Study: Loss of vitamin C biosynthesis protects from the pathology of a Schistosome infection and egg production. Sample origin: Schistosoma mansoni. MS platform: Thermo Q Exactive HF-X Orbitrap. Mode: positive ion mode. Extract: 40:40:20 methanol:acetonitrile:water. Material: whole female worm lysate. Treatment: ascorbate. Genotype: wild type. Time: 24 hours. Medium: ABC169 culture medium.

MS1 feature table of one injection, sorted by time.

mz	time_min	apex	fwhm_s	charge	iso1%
225.424	0.23	3.9e3	20	-	-
77.872	0.30	1.0e3	13	-	-
77.850	0.45	1.1e3	16	-	-
77.815	0.70	1.0e3	26	-	-
77.825	0.86	1.4e3	15	-	-
77.872	0.86	1.2e3	39	-	-
77.882	0.90	1.1e3	20	-	-
225.424	0.97	3.8e3	18	-	-
77.848	0.99	1.1e3	12	-	-
369.182	1.10	2.5e6	5	-	-
93.070	1.10	2.5e6	5	-	-
399.250	1.10	2.1e6	6	-	-
409.161	1.10	2.1e6	5	-	-
533.342	1.10	2.0e6	12	-	-
385.163	1.10	2.0e6	5	-	-
332.206	1.10	1.9e6	12	-	-
149.132	1.10	1.8e6	10	-	-
165.127	1.10	1.7e6	12	-	-
612.180	1.10	1.7e6	7	-	-
193.122	1.10	1.7e6	11	-	-
197.153	1.10	1.7e6	15	-	-
255.195	1.10	1.6e6	9	-	-
223.168	1.10	1.6e6	7	-	-
279.231	1.10	1.6e6	8	-	-
295.226	1.10	1.2e6	7	-	-
226.179	1.10	1.0e6	18	-	-
346.221	1.10	1.0e6	9	-	-
484.383	1.12	2.5e6	6	-	-
153.091	1.12	2.5e6	7	-	-
854.567	1.12	2.4e6	8	-	-
358.221	1.12	2.3e6	6	-	-
672.524	1.12	2.3e6	7	-	-
468.440	1.12	2.2e6	8	-	-
615.453	1.12	2.2e6	9	-	-
393.284	1.12	2.2e6	9	-	-
576.409	1.12	2.2e6	7	-	-
267.171	1.12	2.1e6	10	-	-
408.367	1.12	2.1e6	9	-	-
135.080	1.12	2.0e6	7	-	-
577.368	1.12	2.0e6	9	-	-
